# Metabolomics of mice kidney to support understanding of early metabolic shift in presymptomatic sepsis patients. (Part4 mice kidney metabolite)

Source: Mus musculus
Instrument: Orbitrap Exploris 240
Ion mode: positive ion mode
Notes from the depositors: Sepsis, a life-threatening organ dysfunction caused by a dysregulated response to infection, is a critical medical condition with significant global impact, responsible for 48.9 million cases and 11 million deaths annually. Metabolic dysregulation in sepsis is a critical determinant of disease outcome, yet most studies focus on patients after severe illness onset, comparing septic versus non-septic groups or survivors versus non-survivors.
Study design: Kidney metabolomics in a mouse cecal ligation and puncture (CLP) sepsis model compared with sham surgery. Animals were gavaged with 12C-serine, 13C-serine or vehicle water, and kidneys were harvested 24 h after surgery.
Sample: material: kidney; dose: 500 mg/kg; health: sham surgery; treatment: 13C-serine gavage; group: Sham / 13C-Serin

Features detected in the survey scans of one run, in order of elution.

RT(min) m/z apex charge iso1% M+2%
8.07 437.194 4.7e5 - - -
8.07 446.254 4.5e5 - - -
8.07 184.170 3.5e5 - - -
8.07 319.175 3.4e5 - - -
8.07 460.270 2.2e5 - - -
8.07 217.107 1.9e5 - - -
8.07 90.091 1.3e5 - - -
8.08 219.138 6.7e5 - - -
8.08 173.154 3.5e5 - - -
8.08 271.188 3.4e5 - - -
8.08 341.305 2.5e5 - - -
8.08 115.112 2.1e5 - - -
8.08 117.091 1.8e5 - - -
8.08 313.274 1.3e5 - - -
8.09 616.177 4.9e5 - - -
8.09 359.316 4.7e5 - - -
8.09 254.211 3.7e5 - - -
8.09 620.363 3.5e5 - - -
8.09 272.222 3.0e5 - - -
8.10 230.248 8.3e5 - - -
8.10 217.122 4.0e5 - - -
8.10 225.185 1.6e5 - - -
8.10 267.157 1.4e5 - - -
8.12 214.253 5.0e5 - - -
8.12 331.217 3.0e5 - - -
8.12 283.188 2.8e5 - - -
8.12 175.148 1.6e5 - - -
8.12 251.163 1.4e5 - - -
8.12 444.808 1.3e5 - - -
8.13 189.112 6.9e5 - - -
8.13 129.055 6.5e5 - - -
8.13 143.070 4.2e5 - - -
8.13 253.180 4.2e5 - - -
8.13 377.301 2.8e5 - - -
8.13 226.217 1.7e5 - - -
8.14 249.146 8.7e5 - - -
8.14 430.347 5.6e5 - - -
8.14 706.329 5.2e5 - - -
8.14 177.127 4.4e5 - - -
8.14 135.117 4.1e5 - - -
8.14 153.127 3.4e5 - - -
8.14 200.237 3.0e5 - - -
8.14 219.174 2.8e5 - - -
8.14 111.044 2.7e5 - - -
8.14 149.132 2.5e5 - - -
8.14 71.086 1.3e5 - - -
8.14 115.075 1.3e5 - - -
8.15 278.209 1.3e6 1 18 -
8.15 221.117 1.1e6 - - -
8.15 277.180 1.0e6 - - -
8.15 310.235 8.2e5 - - -
8.15 294.206 4.0e5 - - -
8.15 149.060 2.8e5 - - -
8.15 253.141 2.7e5 - - -
8.15 248.901 1.3e5 - - -
8.16 135.080 1.2e6 - - -
8.16 290.269 1.0e6 - - -
8.16 149.096 5.7e5 - - -
8.16 201.128 3.8e5 - - -
8.16 239.201 2.1e5 - - -
8.16 294.183 1.8e5 - - -
8.16 221.190 1.7e5 - - -
8.16 85.065 1.3e5 - - -
8.16 272.258 1.3e5 - - -
8.17 387.193 3.8e5 - - -
8.17 182.009 2.4e5 - - -
8.17 288.225 1.5e5 - - -
8.17 629.555 1.5e5 - - -
8.18 281.247 1.4e5 - - -
8.19 189.073 1.3e6 - - -
8.19 186.149 1.3e5 - - -
8.20 356.186 2.8e5 - - -
8.20 87.084 2.3e5 - - -
8.20 217.162 2.0e5 - - -
8.21 347.126 1.3e6 1 23 -
8.21 311.128 5.1e5 - - -
8.21 223.075 3.7e5 - - -
8.21 451.354 2.7e5 - - -
8.21 363.099 2.4e5 - - -
8.23 230.248 4.3e5 - - -
8.23 304.248 2.0e5 - - -
8.24 177.055 7.5e5 - - -
8.24 163.039 4.6e5 - - -
8.24 251.127 4.3e5 - - -
8.24 129.127 3.1e5 - - -
8.24 237.079 1.5e5 - - -
8.24 690.431 1.2e5 - - -
8.25 239.162 1.0e6 1 12 -
8.25 645.903 7.1e5 - - -
8.25 667.414 6.9e5 - - -
8.25 203.143 4.9e5 - - -
8.25 278.888 1.5e5 - - -
8.25 263.889 1.4e5 - - -
8.26 111.117 9.8e5 - - -
8.26 304.300 8.3e5 - - -
8.26 229.143 7.7e5 - - -
8.26 263.081 5.4e5 - - -
8.26 558.352 4.6e5 - - -
8.26 342.170 2.6e5 - - -
8.26 173.079 2.0e5 - - -
8.27 315.093 1.3e6 - - -
8.27 337.075 1.2e6 - - -
8.27 469.296 1.1e6 - - -
8.27 224.062 8.3e5 - - -
8.27 299.062 8.3e5 - - -
8.27 332.120 7.3e5 - - -
8.27 225.060 7.0e5 - - -
8.27 298.082 5.7e5 - - -
8.27 430.888 5.1e5 - - -
8.27 299.078 4.3e5 - - -
8.27 432.885 4.2e5 - - -
8.27 452.870 3.0e5 - - -
8.27 343.209 2.0e5 - - -
8.27 447.346 1.7e5 - - -
8.27 113.096 1.4e5 - - -
8.28 447.283 8.7e5 - - -
8.28 744.454 5.7e5 - - -
8.28 700.427 5.5e5 - - -
8.28 788.480 5.1e5 - - -
8.28 428.891 2.6e5 - - -
8.28 290.209 2.3e5 - - -
8.29 268.227 6.9e5 - - -
8.29 656.401 3.8e5 1 47 -
8.30 733.454 1.7e5 - - -
8.31 325.201 5.5e5 - - -
8.31 689.428 4.6e5 2 74 -
8.31 567.364 3.7e5 - - -
8.31 167.143 3.3e5 - - -
8.31 711.440 2.5e5 - - -
8.32 667.414 9.0e5 2 70 -
8.32 185.154 4.7e5 - - -
8.32 279.195 2.4e5 - - -
8.32 149.132 2.1e5 - - -
8.32 267.157 1.9e5 - - -
8.32 179.064 1.5e5 - - -
8.33 249.183 1.3e6 - - -
8.33 209.190 1.2e6 - - -
8.33 191.179 1.1e6 - - -
8.33 69.045 8.7e5 - - -
8.33 135.117 6.1e5 - - -
8.33 153.127 4.7e5 - - -
8.33 337.271 4.0e5 - - -
8.33 265.156 2.1e5 - - -
8.33 107.085 1.6e5 - - -
8.33 121.101 1.6e5 - - -
8.33 244.227 1.5e5 - - -
8.33 97.065 1.3e5 - - -
8.35 310.201 6.5e5 - - -
8.35 315.157 3.0e5 - - -
8.35 237.185 2.6e5 - - -
8.36 294.206 1.1e6 - - -
8.36 920.559 5.9e5 1 48 -
8.36 272.258 5.1e5 - - -
8.36 221.117 5.0e5 - - -
8.36 211.169 3.8e5 - - -
8.36 964.584 3.3e5 - - -
8.36 277.180 2.9e5 - - -
8.36 698.264 2.8e5 - - -
8.36 460.781 2.7e5 - - -
8.36 307.248 2.6e5 - - -
8.36 194.115 2.2e5 - - -
8.36 301.141 1.4e5 - - -
8.36 288.922 1.3e5 - - -
8.37 832.506 1.3e6 1 52 12
8.37 876.532 9.4e5 1 45 -
8.37 175.096 7.6e5 - - -
8.37 403.257 6.9e5 2 45 -
8.37 119.034 4.8e5 - - -
8.37 392.243 2.6e5 - - -
8.37 394.743 2.6e5 - - -
8.37 416.757 2.4e5 - - -
8.37 438.770 2.3e5 - - -
8.37 253.141 2.2e5 - - -
8.37 157.086 1.9e5 - - -
8.37 683.294 1.8e5 - - -
8.38 231.159 1.5e6 1 14 -
8.38 269.173 4.6e5 - - -
8.38 101.023 4.5e5 - - -
8.38 436.270 3.6e5 - - -
8.38 245.100 1.9e5 - - -
8.39 568.348 1.2e6 1 35 -
8.39 524.322 9.0e5 1 28 -
8.39 480.296 5.9e5 - - -
8.40 444.807 1.3e5 - - -
8.41 367.257 4.6e5 - - -
8.42 330.228 3.1e5 - - -
8.43 183.102 5.2e5 - - -
8.43 256.191 3.8e5 - - -
8.43 86.060 2.5e5 - - -
8.43 165.091 2.5e5 - - -
8.43 296.222 2.3e5 - - -
8.43 216.196 1.7e5 - - -
8.44 310.201 7.9e5 - - -
8.44 205.159 7.8e5 - - -
8.44 135.080 4.1e5 - - -
8.44 368.301 4.1e5 - - -
8.44 265.180 2.3e5 - - -
8.46 198.185 6.0e5 - - -
8.47 301.249 5.9e5 - - -
8.47 289.194 2.3e5 - - -
